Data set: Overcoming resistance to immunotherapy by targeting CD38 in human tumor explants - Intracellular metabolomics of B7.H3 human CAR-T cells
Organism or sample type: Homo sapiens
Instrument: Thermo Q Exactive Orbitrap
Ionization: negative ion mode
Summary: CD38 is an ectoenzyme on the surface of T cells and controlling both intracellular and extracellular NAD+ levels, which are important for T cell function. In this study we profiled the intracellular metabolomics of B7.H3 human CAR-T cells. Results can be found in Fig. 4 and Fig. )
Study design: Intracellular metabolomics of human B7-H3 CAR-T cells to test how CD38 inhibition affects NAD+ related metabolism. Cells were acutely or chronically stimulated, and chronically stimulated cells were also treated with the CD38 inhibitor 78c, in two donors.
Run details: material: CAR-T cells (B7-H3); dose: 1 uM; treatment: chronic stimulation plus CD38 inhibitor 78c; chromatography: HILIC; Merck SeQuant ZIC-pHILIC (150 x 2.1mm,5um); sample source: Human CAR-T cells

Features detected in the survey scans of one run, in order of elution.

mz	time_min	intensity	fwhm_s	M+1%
211.073	0.47	2.3e5	7	-
143.036	0.47	2.2e5	7	-
155.036	0.47	2.2e5	5	-
126.031	0.47	2.2e5	8	-
172.051	0.47	2.2e5	6	-
226.073	0.47	2.1e5	5	-
153.030	0.47	2.1e5	5	-
117.021	0.47	2.0e5	7	-
189.042	0.47	2.0e5	6	-
240.089	0.47	1.9e5	8	-
223.073	0.47	1.9e5	7	-
310.902	0.47	1.9e5	14	-
188.093	0.47	1.9e5	5	-
180.078	0.47	1.9e5	11	-
110.024	0.47	1.8e5	7	-
176.057	0.47	1.8e5	11	-
212.057	0.47	1.7e5	6	-
224.094	0.47	1.7e5	7	-
100.985	0.49	9.5e5	25	-
232.924	0.60	7.5e5	5	-
132.056	0.60	4.8e5	12	-
121.052	0.90	2.9e5	7	-
109.040	1.10	1.4e6	5	-
132.056	1.10	1.1e6	5	-
145.052	1.10	1.0e6	5	-
121.052	1.10	9.9e5	5	-
148.051	1.10	8.1e5	5	-
163.062	1.10	7.8e5	5	-
136.051	1.10	7.8e5	5	-
171.067	1.10	4.9e5	5	-
175.062	1.10	4.8e5	5	-
133.052	1.10	4.7e5	5	-
82.041	1.10	4.6e5	8	-
108.020	1.10	4.0e5	5	-
179.057	1.10	3.9e5	5	-
159.067	1.10	3.7e5	5	-
150.067	1.10	3.6e5	5	-
118.041	1.10	3.5e5	5	-
125.035	1.10	3.3e5	5	-
202.073	1.10	3.2e5	5	-
147.067	1.10	3.2e5	5	-
189.078	1.10	3.2e5	5	-
130.041	1.10	3.0e5	5	-
162.067	1.10	3.0e5	5	-
149.047	1.10	2.9e5	5	-
107.025	1.10	2.8e5	8	-
161.047	1.10	2.8e5	5	-
135.067	1.10	2.6e5	5	-
113.035	1.10	2.5e5	5	-
177.078	1.10	2.5e5	5	-
152.046	1.10	2.5e5	5	-
186.078	1.10	2.4e5	5	-
166.062	1.10	2.3e5	5	-
138.067	1.10	2.2e5	5	-
225.089	1.10	2.1e5	6	-
173.083	1.10	2.0e5	5	-
140.046	1.10	2.0e5	6	-
164.046	1.10	2.0e5	5	-
216.088	1.10	1.9e5	5	-
200.094	1.10	1.8e5	5	-
160.063	1.10	1.8e5	12	-
138.031	1.10	1.8e5	5	-
193.073	1.10	1.7e5	6	-
96.009	1.10	1.6e5	5	-
108.056	1.10	1.6e5	5	-
145.052	1.22	1.4e6	5	-
154.947	1.22	1.3e6	5	-
121.052	1.22	1.3e6	5	-
131.036	1.22	1.3e6	5	-
163.062	1.22	1.1e6	5	-
122.036	1.22	1.1e6	5	-
148.051	1.22	1.1e6	5	-
171.067	1.22	1.1e6	5	-
118.041	1.22	1.0e6	5	-
133.052	1.22	8.9e5	5	-
157.052	1.22	7.8e5	5	-
130.041	1.22	7.7e5	5	-
175.062	1.22	7.5e5	5	-
136.051	1.22	6.9e5	8	-
120.056	1.22	6.8e5	5	-
292.891	1.22	6.4e5	6	-
159.067	1.22	6.0e5	5	-
147.067	1.22	6.0e5	5	-
119.025	1.22	5.3e5	5	-
189.078	1.22	5.2e5	5	-
162.067	1.22	4.7e5	5	-
150.067	1.22	4.6e5	5	-
186.078	1.22	4.5e5	5	-
187.062	1.22	4.4e5	5	-
149.047	1.22	4.2e5	5	-
177.078	1.22	4.2e5	5	-
161.047	1.22	4.2e5	5	-
179.057	1.22	4.1e5	6	-
202.073	1.22	3.9e5	5	-
137.035	1.22	3.8e5	5	-
160.051	1.22	3.8e5	5	-
194.940	1.22	3.8e5	5	-
214.073	1.22	3.7e5	5	-
216.089	1.22	3.6e5	5	-
105.046	1.22	3.4e5	5	-
198.078	1.22	3.4e5	7	-
121.040	1.22	3.4e5	5	-
172.063	1.22	3.4e5	5	-
200.094	1.22	3.2e5	6	-
164.046	1.22	3.2e5	5	-
233.924	1.22	3.2e5	5	-
135.067	1.22	3.2e5	6	-
146.072	1.22	3.0e5	5	-
144.056	1.22	2.9e5	6	-
191.057	1.22	2.8e5	5	-
133.041	1.22	2.8e5	5	-
146.036	1.22	2.8e5	5	-
125.035	1.22	2.7e5	5	-
166.061	1.22	2.7e5	5	-
228.089	1.22	2.6e5	11	-
178.062	1.22	2.6e5	6	-
190.073	1.22	2.6e5	6	-
135.056	1.22	2.6e5	5	-
138.067	1.22	2.6e5	5	-
123.020	1.22	2.6e5	5	-
201.078	1.22	2.5e5	5	-
150.031	1.22	2.5e5	8	-
152.046	1.22	2.5e5	5	-
210.078	1.22	2.4e5	7	-
205.073	1.22	2.4e5	11	-
176.046	1.22	2.3e5	5	-
174.954	1.22	2.2e5	5	-
191.094	1.22	2.2e5	6	-
196.062	1.22	2.1e5	5	-
139.051	1.22	2.1e5	5	-
138.031	1.22	2.1e5	5	-
185.082	1.22	2.1e5	5	-
184.062	1.22	2.1e5	5	-
116.025	1.22	2.0e5	5	-
255.099	1.22	2.0e5	10	-
230.104	1.22	2.0e5	10	-
204.089	1.22	2.0e5	11	-
188.057	1.22	2.0e5	5	-
193.073	1.22	1.9e5	7	-
212.094	1.22	1.9e5	6	-
243.099	1.22	1.9e5	15	-
174.067	1.22	1.9e5	6	-
203.057	1.22	1.9e5	5	-
225.089	1.22	1.9e5	10	-
232.084	1.22	1.9e5	14	-
203.093	1.22	1.9e5	12	-
174.078	1.22	1.8e5	10	-
241.084	1.22	1.8e5	6	-
234.921	1.22	1.8e5	6	-
218.068	1.22	1.8e5	5	-
183.067	1.22	1.8e5	6	-
151.051	1.22	1.8e5	5	-
135.020	1.22	1.7e5	7	-
244.084	1.22	1.6e5	11	-
116.928	1.54	5.4e5	59	-
911.567	1.56	4.2e5	13	61
465.304	1.56	2.7e5	9	33
909.552	1.56	2.7e5	14	55
777.566	1.56	1.7e5	15	-
814.563	1.56	1.7e5	17	-
788.549	1.58	7.9e5	15	38
883.537	1.58	7.0e5	12	47
747.519	1.58	6.8e5	13	-
861.553	1.58	4.3e5	12	64
812.546	1.58	4.2e5	13	-
810.531	1.58	4.1e5	13	60
913.581	1.58	3.1e5	10	45
857.522	1.58	2.0e5	10	69
748.532	1.60	1.2e6	18	49
774.546	1.60	6.5e5	16	74
489.277	1.60	6.2e5	8	34
836.548	1.60	5.3e5	14	53
834.530	1.60	4.5e5	12	79
772.531	1.60	3.7e5	12	-
93.009	1.60	2.7e5	10	-
786.532	1.60	2.4e5	14	-
655.422	1.60	2.1e5	9	47
915.598	1.60	1.7e5	15	-
859.536	1.60	1.6e5	16	60
766.543	1.62	9.0e5	20	-
697.293	1.62	6.1e5	10	41
723.519	1.62	5.4e5	17	42
473.282	1.62	4.5e5	10	25
773.536	1.62	4.4e5	14	-
776.562	1.62	4.2e5	16	-
485.280	1.62	4.0e5	10	-
742.540	1.62	3.7e5	20	36
854.595	1.62	3.4e5	21	-
768.555	1.62	2.6e5	21	40
479.284	1.62	1.7e5	13	-
421.226	1.64	1.3e6	13	-
821.576	1.64	1.0e6	21	28
750.547	1.64	8.2e5	21	47
870.589	1.64	7.7e5	21	-
842.558	1.64	5.7e5	18	-
894.588	1.64	3.8e5	14	-
872.603	1.64	3.3e5	20	-
866.558	1.64	3.2e5	12	-
764.527	1.64	3.0e5	15	50
826.561	1.64	2.6e5	17	-
303.232	1.64	2.3e5	16	-
852.579	1.64	2.2e5	17	-
672.146	1.64	1.8e5	14	-
163.062	1.65	1.3e6	3	-
175.062	1.65	9.0e5	3	-
189.078	1.65	6.2e5	8	-
177.078	1.65	5.9e5	5	-
186.078	1.65	5.7e5	5	-
187.062	1.65	5.5e5	7	-
160.051	1.65	5.4e5	6	-
202.073	1.65	5.3e5	5	-
216.088	1.65	4.8e5	5	-
161.047	1.65	4.7e5	3	-
844.574	1.65	4.0e5	20	55
149.046	1.65	3.9e5	5	-
135.067	1.65	3.8e5	8	-
144.056	1.65	3.6e5	5	-
214.073	1.65	3.6e5	5	-
146.072	1.65	3.4e5	7	-
228.088	1.65	3.2e5	8	-
173.083	1.65	3.2e5	7	-
191.093	1.65	3.1e5	6	-
108.020	1.65	3.0e5	6	-
160.062	1.65	3.0e5	5	-
185.083	1.65	3.0e5	9	-
212.094	1.65	3.0e5	8	-
164.046	1.65	3.0e5	7	-
193.073	1.65	2.7e5	8	-
896.603	1.65	2.7e5	16	56
441.252	1.65	2.7e5	15	-
188.057	1.65	2.5e5	8	-
203.093	1.65	2.3e5	8	-
255.100	1.65	2.1e5	7	-
196.062	1.65	2.0e5	16	-
203.057	1.65	2.0e5	10	-
218.068	1.65	1.9e5	6	-
171.067	1.67	1.3e6	3	-
281.248	1.67	1.2e6	17	19
148.051	1.67	1.2e6	6	-
122.036	1.67	1.1e6	6	-
134.036	1.67	1.1e6	12	-
118.041	1.67	1.0e6	5	-
157.052	1.67	9.3e5	5	-
133.052	1.67	8.6e5	6	-
136.051	1.67	8.5e5	6	-
159.067	1.67	7.8e5	5	-
120.056	1.67	7.8e5	6	-
868.573	1.67	7.0e5	16	50
292.891	1.67	6.8e5	7	-
147.067	1.67	6.3e5	5	-
130.041	1.67	6.2e5	5	-
162.067	1.67	5.4e5	5	-
150.067	1.67	5.0e5	6	-
198.078	1.67	4.8e5	6	-
179.057	1.67	4.6e5	5	-
121.040	1.67	4.4e5	8	-
172.062	1.67	4.3e5	5	-
146.036	1.67	4.1e5	6	-
119.025	1.67	4.0e5	6	-
200.094	1.67	3.7e5	7	-
210.078	1.67	3.7e5	10	-
166.062	1.67	3.5e5	7	-
150.030	1.67	3.4e5	8	-
173.046	1.67	3.3e5	10	-
137.035	1.67	3.3e5	7	-
790.542	1.67	3.2e5	18	-
191.057	1.67	3.2e5	7	-
794.557	1.67	3.2e5	18	-
225.089	1.67	3.1e5	9	-
178.062	1.67	3.1e5	7	-
828.577	1.67	3.1e5	16	-
431.337	1.67	2.9e5	13	-
213.089	1.67	2.9e5	7	-
158.036	1.67	2.9e5	12	-
241.084	1.67	2.8e5	6	-
161.083	1.67	2.7e5	5	-
230.104	1.67	2.7e5	7	-
174.067	1.67	2.6e5	7	-
205.073	1.67	2.6e5	8	-
201.078	1.67	2.6e5	8	-
125.035	1.67	2.5e5	8	-
138.067	1.67	2.5e5	8	-
177.041	1.67	2.5e5	9	-
158.047	1.67	2.5e5	12	-
183.067	1.67	2.4e5	7	-
204.089	1.67	2.3e5	8	-
176.046	1.67	2.3e5	5	-
155.036	1.67	2.3e5	8	-
237.089	1.67	2.2e5	7	-
217.072	1.67	2.1e5	9	-
200.057	1.67	2.1e5	7	-
199.062	1.67	2.1e5	9	-
164.082	1.67	2.0e5	8	-
135.031	1.67	1.9e5	15	-
134.072	1.67	1.9e5	9	-
113.035	1.67	1.9e5	13	-
185.046	1.67	1.7e5	19	-
208.072	1.67	1.7e5	8	-
136.999	1.67	1.7e5	102	-
722.514	1.69	1.2e6	16	-
746.514	1.69	7.7e5	17	-
353.200	1.69	6.8e5	14	24
671.143	1.69	6.4e5	13	-
313.078	1.69	6.0e5	15	20
397.226	1.69	5.0e5	12	-
871.593	1.69	4.9e5	14	-
403.306	1.69	4.7e5	15	29
269.248	1.69	4.5e5	15	-
843.561	1.69	4.3e5	14	-
422.229	1.69	4.0e5	12	-
536.504	1.69	3.0e5	12	-
367.215	1.69	2.7e5	12	-
744.555	1.69	2.3e5	20	-
297.046	1.69	2.2e5	13	-
761.547	1.69	2.2e5	16	-
855.598	1.69	2.0e5	20	84
279.232	1.69	2.0e5	13	-
762.549	1.69	1.8e5	16	-
716.525	1.69	1.7e5	17	-
279.163	1.71	1.4e6	10	16
846.590	1.71	1.2e6	22	55
763.564	1.71	1.1e6	20	62
309.174	1.71	8.9e5	13	23
792.542	1.71	5.6e5	18	50
297.170	1.71	4.5e5	12	-
323.189	1.71	4.0e5	12	-
806.594	1.71	3.4e5	20	44
552.271	1.71	2.4e5	15	-
921.321	1.71	2.1e5	9	-
616.472	1.71	2.1e5	12	-
275.168	1.71	2.0e5	12	-
411.242	1.71	1.8e5	14	-
700.531	1.71	1.8e5	17	-
827.566	1.71	1.7e5	15	-
867.562	1.71	1.6e5	16	-
818.557	1.73	6.0e5	18	46
767.546	1.73	4.7e5	20	-
277.144	1.73	2.9e5	27	-
778.565	1.73	2.4e5	14	-
672.405	1.73	2.4e5	8	52
686.423	1.73	2.4e5	8	-
806.558	1.73	2.2e5	17	-
253.217	1.73	2.2e5	21	-
499.148	1.73	1.9e5	27	-
281.134	1.73	1.9e5	8	-
329.269	1.73	1.9e5	15	-
413.196	1.75	1.4e6	16	-
269.211	1.75	9.2e5	17	23
293.142	1.75	7.0e5	12	-
323.168	1.75	6.6e5	10	-
325.147	1.75	5.6e5	10	20
255.243	1.75	5.2e5	13	-
239.140	1.75	4.0e5	42	-
339.163	1.75	3.6e5	12	36
205.159	1.75	2.7e5	20	-
269.131	1.75	2.7e5	8	-
255.214	1.75	2.6e5	15	-
369.980	1.75	2.6e5	8	-
315.136	1.75	2.4e5	9	-
355.167	1.75	2.2e5	15	-
238.108	1.75	1.9e5	23	-
451.253	1.75	1.8e5	14	-
311.222	1.75	1.7e5	25	-
337.145	1.75	1.7e5	8	-
295.137	1.77	1.3e6	10	21
309.152	1.77	1.2e6	12	16
327.163	1.77	8.2e5	10	-
280.951	1.77	5.2e5	8	-
183.011	1.77	5.0e5	13	-
311.132	1.77	4.0e5	10	-
269.121	1.77	3.6e5	10	-
265.156	1.77	2.3e5	10	-
447.134	1.77	2.0e5	15	-
227.201	1.79	1.2e6	16	23
279.123	1.79	8.5e5	17	21
341.179	1.79	5.8e5	12	18
471.117	1.79	4.6e5	13	22
251.095	1.79	4.0e5	9	-
271.227	1.79	3.9e5	15	-
241.217	1.79	3.8e5	17	-
485.133	1.79	3.6e5	17	38
281.142	1.79	2.7e5	12	-
283.101	1.79	2.5e5	9	-
765.573	1.79	2.1e5	21	-
293.121	1.79	2.0e5	8	-
133.066	1.79	1.8e5	16	-
307.137	1.79	1.7e5	12	-
223.028	1.81	1.1e6	15	-
257.175	1.81	6.1e5	10	-
313.148	1.81	4.8e5	12	-
249.153	1.81	4.0e5	10	-
528.272	1.81	3.8e5	15	-
269.085	1.81	3.8e5	9	-
385.178	1.81	3.7e5	13	-
209.085	1.81	3.1e5	7	-
240.058	1.81	3.0e5	10	-
225.071	1.81	2.4e5	7	-
341.143	1.81	2.0e5	14	-
220.146	1.81	1.6e5	29	-
414.200	1.83	4.0e5	16	-
